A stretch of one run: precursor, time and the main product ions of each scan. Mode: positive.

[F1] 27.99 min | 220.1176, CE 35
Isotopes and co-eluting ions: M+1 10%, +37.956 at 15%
M/Z,rel_int
202.037,999
184.024,244
174.026,29
115.853,32
89.961,173

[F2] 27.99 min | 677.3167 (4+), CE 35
M/Z,rel_int
1990.292,20
1976.119,125
1974.071,26
1948.955,72
1943.271,29
836.604,999
835.937,23
831.260,117
830.504,575
824.735,22
817.503,36
627.709,127
623.179,115

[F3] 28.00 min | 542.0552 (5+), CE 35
M/Z,rel_int
1996.986,299
1994.830,56
1983.631,277
1979.818,185
1959.649,67
1922.710,139
1915.935,88
1897.465,178
787.086,43
780.735,123
774.793,55
635.999,85
627.665,999
623.135,772
618.827,109
614.183,51
612.569,35
200.974,38

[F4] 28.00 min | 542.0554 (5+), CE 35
M/Z,rel_int
1998.019,37
1991.444,96
1986.072,45
1977.845,76
1973.698,32
1961.938,63
1956.699,50
1927.851,35
1908.857,40
786.610,56
780.840,98
636.017,54
631.373,37
627.739,999
623.236,718
618.780,98
614.391,37
200.997,42

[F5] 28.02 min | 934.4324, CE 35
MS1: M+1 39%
M/Z,rel_int
917.419,209
916.416,153
788.450,562
787.377,831
770.415,837
769.300,977
753.389,178
752.360,999
751.362,957
747.521,506
746.354,600
671.270,313
670.230,493
654.264,153
653.378,478
652.449,482
599.350,292
581.292,164

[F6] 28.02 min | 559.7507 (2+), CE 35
M/Z,rel_int
973.390,39
972.406,999
955.411,60
954.445,194
859.350,283
842.401,34
841.379,46
734.376,62
730.420,99
701.943,31
633.367,26
615.366,320
597.445,37
542.100,115
504.305,145
486.562,98
385.285,26
260.077,38

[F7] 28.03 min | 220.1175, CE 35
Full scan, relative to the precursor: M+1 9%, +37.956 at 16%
M/Z,rel_int
202.095,999
184.094,284
173.961,57
115.941,28
89.969,199

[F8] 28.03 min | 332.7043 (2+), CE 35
M/Z,rel_int
537.479,30
536.371,119
517.432,40
500.506,35
499.488,56
423.286,32
325.314,42
324.418,999
315.540,40
166.051,24
129.059,28
120.065,28

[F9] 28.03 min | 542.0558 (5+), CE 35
M/Z,rel_int
1994.847,41
1991.938,102
1971.219,42
1968.608,100
1966.495,80
1949.025,38
1798.984,159
786.972,65
780.867,107
774.625,53
746.921,55
628.437,61
627.662,999
623.185,548
618.749,129
614.311,32
611.030,42
502.312,32

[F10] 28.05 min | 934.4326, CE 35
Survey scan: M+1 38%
M/Z,rel_int
917.409,132
916.368,114
788.451,537
787.394,863
770.390,622
769.351,936
753.292,137
752.360,862
751.392,999
747.499,399
746.455,627
688.399,107
671.368,233
670.336,622
653.336,509
652.354,387
599.366,274
581.375,140

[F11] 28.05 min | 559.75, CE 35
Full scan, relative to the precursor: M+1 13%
M/Z,rel_int
550.677,267
547.405,91
543.448,59
542.464,486
541.690,232
504.357,999
486.703,532
485.991,159
477.743,50
469.084,60
468.096,53
428.289,43
411.473,48
389.368,101
385.203,257
371.170,47
341.205,46
260.229,346

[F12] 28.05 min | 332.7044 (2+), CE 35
M/Z,rel_int
537.397,39
536.353,119
517.417,52
500.429,27
499.402,58
423.320,25
325.352,36
324.373,999
315.751,25
314.997,25
165.988,27
129.039,27
120.052,25

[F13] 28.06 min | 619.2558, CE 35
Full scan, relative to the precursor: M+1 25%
M/Z,rel_int
607.700,35
606.918,175
602.297,189
601.187,129
597.805,27
584.300,53
546.361,21
486.226,999
473.251,30
469.350,23
468.207,64
375.101,272
357.966,373
340.080,45
262.070,155
245.044,77
244.141,97
242.049,108

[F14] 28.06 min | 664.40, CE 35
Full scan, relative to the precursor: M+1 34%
M/Z,rel_int
647.198,164
646.372,912
628.397,204
610.162,203
536.397,209
533.338,479
515.322,128
509.413,161
499.448,999
446.255,183
434.259,155
428.289,110
423.373,158
416.283,129
405.184,107
371.355,208
240.227,230
230.979,117

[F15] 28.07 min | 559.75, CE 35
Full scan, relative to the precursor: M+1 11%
M/Z,rel_int
550.817,395
543.076,114
542.139,898
533.218,44
504.287,999
493.057,44
487.254,115
486.528,900
478.007,85
469.461,89
468.303,55
450.113,73
430.228,41
389.312,231
385.338,117
371.234,65
333.332,44
260.195,394

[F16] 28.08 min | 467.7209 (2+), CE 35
M/Z,rel_int
787.372,999
769.295,320
751.480,113
746.419,89
688.350,139
670.465,32
617.268,589
599.301,133
581.340,39
548.368,55
488.300,67
458.753,143
449.805,278
447.283,95
387.208,33
318.151,205
247.163,39
148.036,84

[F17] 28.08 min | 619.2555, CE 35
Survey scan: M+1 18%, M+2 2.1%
M/Z,rel_int
607.543,70
606.781,150
602.132,130
601.198,220
583.325,21
573.286,30
547.688,50
503.615,30
486.241,999
468.262,117
466.253,34
375.177,200
358.181,406
312.219,37
262.075,269
245.115,208
244.108,67
242.249,84

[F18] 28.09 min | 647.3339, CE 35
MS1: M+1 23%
M/Z,rel_int
636.166,90
630.376,75
629.374,999
612.290,139
611.360,81
585.555,46
516.279,308
499.329,65
498.387,146
481.348,50
480.349,49
448.295,221
430.301,63
429.329,143
411.310,135
394.203,43
347.134,43
230.123,53

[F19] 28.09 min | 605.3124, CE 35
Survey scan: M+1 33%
M/Z,rel_int
587.395,331
583.938,88
569.290,544
556.255,26
551.169,43
488.256,622
470.161,999
460.218,30
453.197,82
452.156,179
442.170,54
435.284,95
417.215,27
399.247,40
387.162,73
353.180,22
324.142,55
300.168,63

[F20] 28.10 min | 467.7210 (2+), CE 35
M/Z,rel_int
787.430,999
769.424,276
751.486,105
746.379,73
728.547,28
688.314,87
670.371,32
617.318,522
599.363,145
548.297,74
488.260,44
458.688,153
449.752,298
447.163,75
394.273,70
318.135,163
247.125,36
148.074,101

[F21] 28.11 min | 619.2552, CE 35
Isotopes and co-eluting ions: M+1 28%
M/Z,rel_int
610.292,51
602.215,123
601.257,307
582.566,110
559.337,23
486.138,999
468.055,115
450.388,85
447.104,23
422.513,45
375.192,275
358.065,318
312.097,37
262.107,264
245.131,209
244.189,181
227.258,30
208.924,35

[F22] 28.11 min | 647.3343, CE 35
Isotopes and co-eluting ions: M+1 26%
M/Z,rel_int
635.998,62
630.332,63
629.353,999
612.407,82
611.467,161
603.350,29
516.341,464
499.320,41
498.337,166
481.273,28
448.213,292
430.333,107
429.304,168
411.196,143
358.239,32
347.253,79
301.149,61
266.157,32

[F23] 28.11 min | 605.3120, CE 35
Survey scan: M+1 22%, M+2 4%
M/Z,rel_int
587.289,414
585.217,72
584.077,170
578.816,102
569.374,836
565.419,204
551.478,41
488.207,819
470.074,999
453.231,146
452.124,188
435.129,77
399.345,44
387.277,160
383.075,56
324.074,94
300.223,80
189.118,45

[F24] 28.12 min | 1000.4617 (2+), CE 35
M/Z,rel_int
1999.045,999
1996.465,420
1992.833,84
1985.753,495
1981.379,157
1978.249,586
1977.490,80
1967.911,93
1954.657,222
1947.926,262
1936.037,134
1932.564,83
1931.578,76
1926.619,88
1907.494,79
1896.480,170
1881.807,313
1864.531,134

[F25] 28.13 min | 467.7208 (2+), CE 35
M/Z,rel_int
787.352,999
769.424,280
751.397,120
746.485,82
688.446,114
670.407,32
617.316,630
599.362,154
581.347,42
548.355,66
488.260,67
458.792,115
449.760,276
447.231,79
394.273,44
318.184,206
247.159,38
147.991,99

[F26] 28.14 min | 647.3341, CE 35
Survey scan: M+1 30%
M/Z,rel_int
637.822,26
630.447,186
629.371,999
612.284,106
611.363,141
594.372,27
516.333,419
499.298,24
498.288,129
481.191,34
448.255,213
430.322,121
429.218,118
411.180,151
394.302,42
347.173,60
329.267,35
230.053,46

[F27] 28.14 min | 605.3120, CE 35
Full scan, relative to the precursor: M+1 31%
M/Z,rel_int
589.804,38
587.231,475
569.398,688
565.136,42
562.745,35
551.429,89
505.897,34
499.854,53
497.417,40
488.169,469
470.167,999
460.308,61
452.166,157
442.091,100
435.201,108
389.298,51
387.313,117
369.132,36

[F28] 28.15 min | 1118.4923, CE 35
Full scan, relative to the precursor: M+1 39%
M/Z,rel_int
1101.525,148
1100.571,999
972.620,714
971.998,89
955.383,596
954.356,190
937.344,102
859.471,192
842.190,367
841.211,161
824.604,81
713.226,252
710.645,69
695.325,112
598.229,210
580.177,317
469.683,88
451.193,140

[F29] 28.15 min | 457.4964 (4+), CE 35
M/Z,rel_int
697.206,88
640.523,112
576.597,68
537.970,999
531.846,104
530.922,117
516.631,132
499.614,118
493.434,115
448.939,287
442.136,573
441.522,211
438.002,108
437.318,989
432.648,108
428.002,480
420.994,142
419.240,136

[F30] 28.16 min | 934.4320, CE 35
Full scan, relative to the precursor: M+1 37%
M/Z,rel_int
916.531,191
787.395,710
769.394,989
752.342,175
751.373,999
746.514,596
733.375,72
725.324,36
688.377,114
670.261,505
653.379,235
652.378,419
634.375,65
617.385,87
599.380,196
581.342,118
564.229,49
563.354,46

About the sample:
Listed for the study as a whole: food metagenome, blank sample
Instrument: LTQ-FT (Thermo Fisher Scientific)
Sample: food: Yogurt; organism: food metagenome
Project: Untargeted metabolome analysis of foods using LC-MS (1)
